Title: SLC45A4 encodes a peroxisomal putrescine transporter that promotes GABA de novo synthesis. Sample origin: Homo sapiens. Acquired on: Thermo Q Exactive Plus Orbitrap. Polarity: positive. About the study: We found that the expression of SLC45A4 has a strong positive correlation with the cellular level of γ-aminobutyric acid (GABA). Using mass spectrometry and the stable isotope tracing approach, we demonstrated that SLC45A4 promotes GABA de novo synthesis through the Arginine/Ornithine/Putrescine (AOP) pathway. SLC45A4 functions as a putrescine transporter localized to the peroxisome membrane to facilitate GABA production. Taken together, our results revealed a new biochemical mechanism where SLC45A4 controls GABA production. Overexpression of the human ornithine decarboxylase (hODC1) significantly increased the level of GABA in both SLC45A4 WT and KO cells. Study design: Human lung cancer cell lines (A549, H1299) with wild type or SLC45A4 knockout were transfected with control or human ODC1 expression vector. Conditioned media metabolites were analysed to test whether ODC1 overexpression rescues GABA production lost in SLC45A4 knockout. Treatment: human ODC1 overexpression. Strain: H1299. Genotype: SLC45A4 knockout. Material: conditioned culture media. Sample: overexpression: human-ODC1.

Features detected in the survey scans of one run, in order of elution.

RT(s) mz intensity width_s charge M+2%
2 434.312 2.0e5 7 1 -
2 328.233 1.0e5 10 - -
3 416.374 1.2e5 8 - -
3 206.054 4.9e4 7 - -
4 115.123 2.9e5 8 - -
4 143.154 4.5e4 10 - -
6 128.118 6.5e4 15 - -
7 73.077 1.3e5 11 - -
13 537.879 1.3e5 4 - -
13 578.906 1.1e5 4 - -
13 552.911 9.9e4 3 - -
13 569.937 6.9e4 4 - -
27 399.178 4.7e4 57 - -
32 552.911 2.9e5 2 - -
32 569.938 2.2e5 2 - -
32 597.913 1.4e5 2 - -
32 614.939 1.3e5 2 - -
32 535.884 8.5e4 1 - -
32 214.988 5.3e4 1 - -
32 184.003 8.8e4 49 - -
41 115.062 4.8e4 64 - -
43 107.967 1.3e5 71 - -
44 225.029 8.9e4 37 - -
44 201.976 8.6e4 69 - -
44 243.003 4.8e4 60 - -
44 554.906 1.1e5 1 - -
44 571.933 7.0e4 1 - -
45 257.179 4.8e4 67 - -
50 84.056 5.1e4 70 - -
51 537.879 1.7e5 2 - -
51 578.906 1.4e5 2 - -
51 552.911 1.1e5 2 - -
51 569.937 8.2e4 1 - -
51 597.913 5.8e4 1 - -
51 614.939 4.6e4 1 - -
59 610.932 4.7e4 2 - -
59 574.912 5.2e4 2 - -
59 597.913 2.8e5 3 1 -
59 595.936 8.3e4 2 - -
59 612.943 5.3e4 2 - -
59 591.938 5.0e4 2 - -
59 550.915 4.7e4 2 - -
60 614.939 2.5e5 3 1 -
60 535.884 1.6e5 3 - -
60 576.911 1.4e5 3 - -
61 239.089 5.5e4 69 - -
62 233.079 7.7e4 172 - -
64 588.959 1.6e5 3 - -
64 619.882 1.4e5 3 - -
64 591.938 5.1e4 2 - -
64 573.912 4.9e4 2 - -
64 535.884 3.1e5 2 1 -
64 576.911 2.5e5 3 1 -
64 595.935 1.9e5 2 1 -
64 550.915 7.6e4 3 - -
64 574.912 7.2e4 2 - -
64 610.932 6.6e4 3 - -
64 540.890 6.1e4 3 - -
64 567.942 5.5e4 2 - -
64 595.913 5.0e4 3 - -
64 478.860 4.6e4 2 - -
65 172.058 5.6e4 58 - -
67 101.108 5.0e4 34 - -
68 473.318 7.2e4 5 - -
69 595.935 3.1e5 2 1 -
69 576.911 3.1e5 2 1 -
69 588.959 2.2e5 3 - -
69 619.883 1.8e5 3 - -
69 337.277 1.1e5 3 - -
69 801.553 7.9e4 6 - -
69 540.890 7.9e4 3 - -
69 567.942 7.6e4 2 - -
69 573.912 7.2e4 1 - -
69 668.823 6.5e4 2 - -
69 512.896 6.3e4 1 - -
69 574.913 6.1e4 2 - -
69 593.938 5.6e4 2 - -
70 391.285 3.0e5 10 1 -
70 444.380 2.9e5 6 1 -
70 214.988 2.7e5 4 - -
70 686.557 2.4e5 5 1 -
70 714.588 1.9e5 8 1 -
70 386.152 1.7e5 6 - -
70 427.179 1.6e5 6 - -
70 508.319 1.2e5 5 - -
70 612.941 1.1e5 2 - -
70 658.527 1.0e5 4 1 -
70 502.318 9.3e4 6 - -
70 490.345 9.1e4 5 - -
70 672.542 8.9e4 6 - -
70 491.293 8.6e4 5 - -
70 550.915 8.6e4 3 - -
70 802.554 7.5e4 7 - -
70 649.125 6.7e4 2 - -
70 495.869 6.0e4 2 - -
70 478.861 5.9e4 3 - -
70 595.915 5.6e4 3 - -
70 493.328 5.0e4 2 - -
70 244.191 2.6e5 7 - -
70 209.154 1.1e5 7 - -
70 700.573 9.6e4 8 1 -
70 543.343 5.9e4 4 - -
70 198.186 7.8e4 9 - -
71 492.324 1.7e5 6 - -
71 545.351 1.3e5 7 1 -
71 408.308 1.1e5 6 - -
71 357.283 9.9e4 7 - -
71 378.321 7.9e4 8 - -
71 384.348 7.9e4 5 - -
71 744.510 7.8e4 6 - -
71 789.039 7.1e4 6 - -
71 832.563 6.8e4 5 - -
71 227.183 4.8e4 3 - -
71 824.566 4.7e4 4 - -
71 250.119 1.1e5 5 - -
71 341.317 8.1e4 7 - -
71 766.525 6.9e4 7 2 -
71 173.133 4.5e4 4 - -
71 422.348 8.3e4 7 - -
71 408.369 5.0e4 5 - -
72 394.316 2.5e5 6 - -
72 350.290 2.3e5 5 - -
72 768.538 1.2e5 4 - -
72 438.379 1.1e5 11 - -
72 482.406 1.0e5 8 - -
72 355.246 9.0e4 5 - -
72 810.551 8.4e4 6 - -
72 788.537 8.3e4 6 - -
72 466.374 7.7e4 6 - -
72 685.436 7.5e4 9 - -
72 487.298 7.4e4 7 - -
72 424.364 6.7e4 10 - -
72 380.338 6.5e4 6 - -
72 383.279 6.3e4 5 - -
72 683.491 6.2e4 4 - -
72 458.348 6.2e4 5 - -
72 414.216 5.4e4 2 - -
72 180.102 4.6e4 2 - -
72 262.982 4.5e4 2 - -
72 509.279 4.5e4 2 - -
72 502.375 6.9e4 5 - -
72 336.311 4.6e4 4 - -
73 437.194 2.4e5 6 1 -
73 438.343 2.0e5 5 - -
73 422.322 1.7e5 6 - -
73 526.396 1.3e5 5 - -
73 407.302 1.3e5 6 - -
73 405.261 8.9e4 5 - -
73 546.401 7.9e4 6 - -
73 227.201 7.6e4 6 - -
73 526.432 7.1e4 6 - -
73 876.588 5.5e4 3 - -
73 682.488 2.8e5 8 - -
73 482.369 1.5e5 6 1 -
73 394.354 9.6e4 11 - -
73 590.427 6.7e4 4 - -
73 446.339 6.3e4 3 - -
73 833.065 6.0e4 5 - -
73 854.577 5.9e4 6 2 -
73 811.052 5.6e4 5 - -
73 634.453 5.5e4 3 - -
73 453.168 5.5e4 2 - -
73 570.458 5.3e4 3 - -
73 512.416 5.1e4 4 - -
73 399.271 5.1e4 2 - -
73 510.401 4.9e4 5 - -
73 452.322 4.8e4 5 - -
73 100.051 4.7e4 3 - -
73 614.448 1.3e5 5 - -
73 702.500 1.2e5 4 1 -
73 658.474 1.2e5 5 - -
73 449.350 1.1e5 6 - -
73 786.522 8.0e4 5 - -
73 698.469 6.6e4 5 - -
73 449.288 6.5e4 4 - -
73 874.574 5.6e4 2 - -
73 496.349 5.5e4 4 - -
73 654.443 5.3e4 4 - -
73 454.291 4.9e4 2 - -
74 797.546 1.3e5 4 1 -
74 790.553 8.9e4 4 - -
74 350.327 8.4e4 13 - -
74 742.495 8.0e4 5 - -
74 490.330 7.9e4 4 - -
74 512.344 7.5e4 6 - -
74 841.572 7.3e4 4 - -
74 830.547 6.3e4 5 - -
74 293.196 5.7e4 6 - -
74 101.060 5.1e4 8 - -
74 101.108 5.0e4 6 - -
74 588.959 2.7e5 3 1 -
74 460.270 1.2e5 6 - -
74 316.321 1.2e5 7 - -
74 570.422 1.1e5 5 - -
74 468.317 9.5e4 3 - -
74 573.912 8.2e4 2 - -
74 773.587 6.6e4 5 - -
74 834.579 6.1e4 3 - -
74 574.914 5.8e4 2 - -
74 250.058 5.1e4 4 - -
